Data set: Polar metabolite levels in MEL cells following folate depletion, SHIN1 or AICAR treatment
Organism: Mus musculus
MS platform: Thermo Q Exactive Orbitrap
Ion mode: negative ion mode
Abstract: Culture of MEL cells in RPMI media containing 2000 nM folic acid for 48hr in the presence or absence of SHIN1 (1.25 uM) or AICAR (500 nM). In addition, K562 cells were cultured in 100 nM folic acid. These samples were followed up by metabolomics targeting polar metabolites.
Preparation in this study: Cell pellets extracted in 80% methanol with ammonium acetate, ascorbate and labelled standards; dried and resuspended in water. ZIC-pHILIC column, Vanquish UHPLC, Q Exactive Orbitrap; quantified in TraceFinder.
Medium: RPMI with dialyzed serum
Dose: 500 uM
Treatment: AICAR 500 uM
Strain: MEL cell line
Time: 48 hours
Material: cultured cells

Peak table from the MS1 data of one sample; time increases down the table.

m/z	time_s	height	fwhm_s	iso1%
984.176	1070	9.9e4	11	-
82.087	1070	9.9e4	14	-
296.918	1070	9.3e4	21	-
83.725	1070	9.1e4	20	-
100.219	1070	8.9e4	18	-
163.015	1070	8.5e4	18	-
897.706	1072	9.4e5	16	18
908.708	1072	7.1e5	16	19
633.295	1072	6.3e5	14	72
767.416	1072	6.1e5	16	-
654.788	1072	6.0e5	17	-
970.685	1072	5.3e5	16	24
560.316	1072	5.2e5	17	68
825.228	1072	3.5e5	13	-
315.401	1072	3.3e5	16	-
420.864	1072	2.6e5	17	-
825.061	1072	2.5e5	18	97
91.639	1072	2.1e5	16	-
661.449	1072	2.0e5	14	-
860.385	1072	1.7e5	19	142
866.720	1072	1.7e5	16	-
697.107	1072	1.6e5	10	-
250.920	1072	1.5e5	14	-
495.834	1072	1.5e5	13	-
409.866	1072	1.5e5	26	-
79.864	1072	1.3e5	14	-
919.699	1072	1.2e5	11	-
874.050	1072	1.2e5	13	-
73.977	1072	1.2e5	16	-
590.814	1072	1.2e5	24	-
838.394	1072	1.1e5	23	124
362.890	1072	9.8e4	23	-
262.907	1072	8.8e4	23	-
683.441	1073	1.0e6	14	-
754.085	1073	9.6e5	11	-
732.093	1073	8.5e5	13	-
666.281	1073	7.6e5	17	61
696.772	1073	6.0e5	16	-
354.892	1073	5.1e5	16	-
758.757	1073	4.9e5	17	-
983.675	1073	3.9e5	11	52
792.243	1073	3.8e5	14	-
387.878	1073	3.4e5	18	-
845.227	1073	3.4e5	14	55
454.351	1073	2.5e5	11	-
270.942	1073	2.4e5	14	-
878.211	1073	2.3e5	13	142
416.898	1073	1.9e5	16	-
813.735	1073	1.8e5	6	-
156.955	1073	1.7e5	14	-
817.398	1073	1.5e5	14	-
586.817	1073	1.4e5	20	-
979.345	1073	1.2e5	10	-
242.944	1073	1.2e5	16	-
286.890	1073	1.1e5	17	-
76.200	1073	1.1e5	17	-
76.199	1073	1.1e5	16	-
303.901	1073	1.1e5	27	-
103.413	1073	1.0e5	18	-
222.915	1073	9.8e4	35	-
70.312	1073	9.7e4	17	-
261.917	1073	9.5e4	11	-
85.752	1073	8.9e4	7	-
85.751	1073	8.2e4	10	-
272.921	1074	1.1e6	24	-
480.852	1074	1.0e6	17	-
246.942	1074	9.7e5	24	-
145.983	1074	9.5e5	27	-
652.790	1074	9.2e5	18	-
202.952	1074	7.9e5	24	-
335.397	1074	6.6e5	18	-
719.264	1074	6.6e5	14	74
873.380	1074	4.9e5	13	-
860.050	1074	4.5e5	20	-
171.960	1074	3.5e5	21	-
270.928	1074	3.3e5	23	-
277.924	1074	2.7e5	14	-
310.934	1074	2.5e5	18	-
958.676	1074	2.2e5	17	-
200.957	1074	2.1e5	42	-
683.776	1074	1.9e5	14	112
689.101	1074	1.7e5	9	-
256.926	1074	1.7e5	10	-
237.932	1074	1.6e5	18	-
376.906	1074	1.6e5	20	-
754.420	1074	1.6e5	21	-
190.955	1074	1.5e5	27	-
182.988	1074	1.4e5	23	-
971.337	1074	1.4e5	10	-
707.770	1074	1.4e5	20	-
73.978	1074	1.2e5	16	-
70.313	1074	1.1e5	16	-
188.956	1074	1.1e5	23	-
343.896	1074	1.1e5	14	-
103.411	1074	1.1e5	17	-
183.984	1074	1.0e5	13	-
270.921	1074	9.0e4	14	-
295.405	1076	6.9e5	20	-
739.259	1076	6.5e5	17	54
789.406	1076	6.4e5	17	-
885.697	1076	4.0e5	11	-
737.418	1076	3.0e5	10	-
808.061	1076	2.6e5	13	-
124.001	1076	2.2e5	17	-
702.097	1076	2.0e5	16	-
188.946	1076	1.9e5	26	-
100.001	1076	1.8e5	30	-
900.695	1076	1.7e5	10	-
306.921	1076	1.7e5	33	-
419.866	1076	1.6e5	17	-
347.863	1076	1.4e5	14	-
462.848	1076	1.2e5	18	-
397.862	1076	9.3e4	24	-
164.978	1076	8.8e4	17	-
779.732	1077	9.1e5	13	21
852.712	1077	4.8e5	14	28
905.693	1077	4.2e5	11	30
400.840	1077	3.7e5	20	-
724.087	1077	3.1e5	10	-
204.970	1077	2.9e5	20	-
938.677	1077	2.9e5	13	-
830.051	1077	2.4e5	10	-
747.247	1077	2.3e5	10	129
800.230	1077	2.1e5	9	97
843.384	1077	2.0e5	13	-
100.982	1077	1.9e5	23	-
122.971	1077	1.9e5	30	-
914.026	1077	1.7e5	10	-
373.884	1077	1.7e5	13	-
568.303	1077	1.3e5	16	-
813.386	1077	1.2e5	9	-
764.734	1077	1.0e5	11	-
162.904	1077	8.1e4	18	-
402.884	1077	8.1e4	20	-
662.775	1079	3.9e5	9	-
688.766	1079	3.8e5	10	-
674.270	1079	3.7e5	9	58
759.410	1079	3.7e5	10	-
534.814	1079	3.0e5	16	-
794.731	1079	2.8e5	10	-
865.375	1079	2.7e5	14	-
780.235	1079	2.5e5	9	-
621.286	1079	2.1e5	17	-
727.251	1079	2.0e5	14	133
554.812	1079	1.7e5	13	-
778.066	1079	1.5e5	10	-
255.232	1079	1.5e5	52	-
715.758	1079	1.4e5	6	-
768.742	1079	1.3e5	18	-
462.338	1079	1.1e5	14	-
946.667	1080	1.0e6	14	12
461.836	1080	8.0e5	11	12
799.728	1080	7.2e5	13	28
832.714	1080	6.4e5	10	-
190.943	1080	5.4e5	26	-
641.282	1080	2.5e5	16	121
694.266	1080	2.4e5	13	116
880.694	1080	2.0e5	11	-
991.661	1080	1.8e5	16	-
924.682	1080	1.6e5	16	-
100.982	1080	1.6e5	40	-
609.791	1080	1.1e5	14	-
939.181	1080	9.6e4	7	-
228.838	1080	8.7e4	20	-
409.356	1082	5.5e5	14	-
188.930	1082	2.4e5	11	-
893.683	1082	2.1e5	7	-
588.299	1082	1.9e5	14	66
514.818	1082	1.8e5	14	-
729.411	1082	1.6e5	11	-
322.886	1082	1.6e5	7	-
833.215	1082	1.2e5	10	-
332.900	1082	8.2e4	9	-
648.767	1083	8.6e5	9	22
595.784	1083	7.3e5	10	27
701.751	1083	6.6e5	11	29
500.823	1083	5.8e5	13	-
356.374	1083	4.8e5	9	-
787.720	1083	4.8e5	10	29
754.733	1083	4.5e5	10	29
807.716	1083	4.1e5	10	-
376.370	1083	3.8e5	14	-
417.343	1083	3.7e5	10	-
913.679	1083	2.5e5	10	-
670.762	1083	2.0e5	13	-
649.269	1083	1.9e5	9	100
708.757	1083	1.5e5	11	-
343.384	1083	1.4e5	9	-
774.730	1083	1.3e5	13	-
735.237	1083	1.2e5	6	-
596.286	1083	1.2e5	9	-
496.826	1083	1.1e5	13	-
818.714	1083	9.1e4	10	-
576.289	1083	7.9e4	9	-
681.755	1084	8.1e5	10	18
469.823	1084	6.7e5	9	22
575.788	1084	6.5e5	9	21
302.890	1084	5.4e5	10	-
709.738	1084	5.3e5	7	-
962.641	1084	4.9e5	9	-
742.722	1084	4.5e5	7	-
668.763	1084	4.4e5	13	-
762.721	1084	3.5e5	9	-
795.707	1084	3.4e5	6	-
815.703	1084	2.3e5	7	-
629.274	1084	1.5e5	7	-
921.666	1084	1.3e5	6	-
436.838	1084	8.4e4	11	-
856.677	1086	8.8e5	9	17
750.712	1086	8.1e5	9	23
636.758	1086	7.1e5	7	-
689.741	1086	5.3e5	9	46
603.771	1086	5.1e5	7	32
477.810	1086	4.8e5	10	-
656.754	1086	4.7e5	7	28
328.888	1086	4.5e5	13	-
697.728	1086	3.3e5	7	39
684.739	1086	2.9e5	9	-
717.724	1086	2.5e5	7	52
848.689	1086	2.5e5	7	-
770.707	1086	2.4e5	6	-
364.361	1086	2.1e5	10	-
580.771	1086	2.0e5	10	-
823.688	1086	1.7e5	7	-
394.859	1086	1.5e5	7	-
384.357	1086	1.4e5	13	-
790.704	1086	1.3e5	6	-
896.668	1086	1.2e5	7	-
678.750	1086	1.1e5	9	-
768.684	1086	1.1e5	9	-
940.655	1086	1.1e5	9	-
604.272	1086	8.8e4	6	-
578.772	1087	1.1e6	11	-
288.895	1087	5.7e5	14	-
872.650	1087	4.9e5	9	-
583.775	1087	3.8e5	9	37
591.762	1087	3.1e5	7	29
978.614	1087	3.1e5	7	-
664.741	1087	2.8e5	9	45
705.715	1087	2.6e5	9	-
358.856	1087	2.0e5	10	-
811.679	1087	1.9e5	6	-
758.698	1087	1.6e5	6	-
372.348	1087	1.3e5	7	-
874.648	1087	1.3e5	7	-
622.763	1087	1.3e5	6	-
518.795	1087	1.0e5	7	-
558.777	1087	1.0e5	7	-
222.923	1089	8.1e5	16	-
391.842	1089	6.7e5	10	28
766.686	1089	4.9e5	10	-
611.760	1089	4.7e5	9	-
516.797	1089	3.8e5	13	-
485.797	1089	3.4e5	9	36
888.624	1089	3.3e5	7	-
700.713	1089	2.9e5	7	-
399.829	1089	2.8e5	9	-
652.732	1089	2.7e5	7	-
619.747	1089	2.6e5	6	37
599.749	1089	2.5e5	9	-
425.330	1089	1.9e5	7	-
672.728	1089	1.7e5	9	-
713.703	1089	1.6e5	7	-
994.588	1089	1.2e5	7	-
286.896	1089	9.3e4	16	-
660.719	1090	7.4e5	10	24
594.746	1090	6.7e5	11	-
379.833	1090	4.9e5	10	32
782.659	1090	3.9e5	9	-
627.734	1090	1.9e5	9	-
596.745	1090	1.8e5	10	-
607.736	1090	1.7e5	9	-
716.686	1090	1.7e5	10	-
410.834	1090	1.6e5	11	-
702.711	1090	1.3e5	7	-
680.717	1090	1.2e5	6	-
721.689	1090	1.2e5	6	-
282.902	1090	9.9e4	11	-
534.769	1090	8.9e4	10	-
688.704	1090	8.4e4	6	-
440.802	1092	6.2e5	10	45
493.784	1092	3.8e5	7	42
501.771	1092	2.7e5	7	38
904.597	1092	2.2e5	9	-
387.820	1092	1.9e5	9	-
678.693	1092	1.6e5	9	-
638.738	1092	1.3e5	7	-
635.720	1092	1.2e5	6	-
407.816	1092	1.1e5	7	-
388.851	1092	1.1e5	11	-
784.658	1092	1.1e5	9	-
643.707	1092	8.5e4	7	-
244.931	1092	8.3e4	14	-
676.694	1093	5.0e5	10	-
610.722	1093	4.9e5	10	-
798.633	1093	3.0e5	9	-
300.872	1093	2.5e5	14	-
615.724	1093	1.6e5	7	61
654.711	1093	1.5e5	9	-
920.571	1093	1.5e5	9	-
204.903	1093	1.3e5	13	-
732.660	1093	1.3e5	9	-
612.720	1093	1.3e5	11	-
800.631	1093	1.2e5	9	-
737.662	1093	9.6e4	7	-
510.757	1093	9.5e4	7	-
685.682	1093	7.6e4	6	-
504.755	1094	1.1e6	10	-
570.728	1094	9.7e5	10	9
548.745	1094	4.6e5	10	-
692.668	1094	4.0e5	7	-
532.771	1094	3.9e5	11	-
506.753	1094	3.3e5	9	-
426.808	1094	3.0e5	11	-
161.957	1094	2.7e5	17	-
344.862	1094	2.4e5	13	-
814.607	1094	2.3e5	9	-
360.836	1094	2.1e5	14	-
158.950	1094	1.8e5	19	-
830.581	1094	1.8e5	9	-
509.758	1094	1.6e5	9	-
936.544	1094	1.6e5	7	-
670.685	1094	1.5e5	10	-
550.742	1094	1.4e5	9	-
816.605	1094	1.3e5	7	-
628.694	1094	1.3e5	7	-
118.963	1094	1.3e5	10	-
517.745	1094	1.3e5	7	54
216.931	1094	1.2e5	22	-
684.682	1094	1.1e5	7	-
306.867	1094	1.0e5	11	-
395.807	1094	1.0e5	10	-
748.636	1094	8.7e4	7	-
525.732	1094	7.7e4	9	-
750.634	1094	7.6e4	10	-
264.875	1094	7.2e4	13	-
586.702	1096	7.0e5	11	9
520.729	1096	6.9e5	11	-
304.869	1096	6.7e5	14	-
626.695	1096	3.0e5	11	-
404.825	1096	2.7e5	13	-
456.776	1096	2.7e5	9	46
522.727	1096	2.3e5	11	-
202.940	1096	1.8e5	17	-
642.669	1096	1.7e5	10	-
566.718	1096	1.5e5	11	-
694.667	1096	1.5e5	9	-
952.520	1096	1.1e5	10	-
116.955	1096	9.4e4	21	-
832.579	1096	9.2e4	9	-
112.962	1096	8.9e4	13	-
388.819	1096	8.6e4	7	-
403.794	1096	7.0e4	7	-
194.908	1097	5.9e5	17	-
564.720	1097	4.4e5	11	-
708.642	1097	3.3e5	9	22
846.556	1097	1.8e5	7	-
724.616	1097	1.7e5	10	-
686.660	1097	1.5e5	9	-
444.779	1097	1.5e5	13	-
116.955	1097	1.3e5	10	-
316.846	1097	1.1e5	11	-
472.750	1097	1.1e5	6	-
726.614	1097	1.1e5	9	-
848.554	1097	9.3e4	9	-
968.495	1097	9.0e4	6	-
764.609	1097	8.0e4	6	-
954.518	1097	7.1e4	6	-
602.675	1099	5.4e5	11	-
442.781	1099	3.7e5	13	-
604.673	1099	2.3e5	11	-
116.964	1099	1.8e5	26	-
582.692	1099	1.8e5	13	-
740.589	1099	1.6e5	10	-
658.643	1099	1.4e5	7	-
702.634	1099	1.3e5	12	-
280.849	1099	1.3e5	14	-
742.587	1099	1.0e5	13	-
862.529	1099	1.0e5	12	-
664.676	1099	9.6e4	11	-
824.572	1099	9.0e4	7	-
864.528	1099	8.1e4	12	-
196.906	1099	7.6e4	17	-
468.759	1099	7.3e4	14	-
542.737	1099	6.9e4	12	-
420.799	1100	5.8e5	14	-
580.694	1100	4.7e5	10	-
536.703	1100	4.1e5	13	-
618.651	1100	3.8e5	12	9
238.897	1100	2.4e5	19	-
552.676	1100	2.2e5	13	-
282.887	1100	2.0e5	16	-
538.701	1100	1.9e5	13	-
680.653	1100	1.1e5	14	-
346.821	1100	1.1e5	13	-
402.788	1100	1.0e5	11	-
224.883	1100	9.6e4	14	-
262.903	1100	8.7e4	20	-
880.501	1100	7.0e4	12	-
458.755	1102	5.2e5	13	8
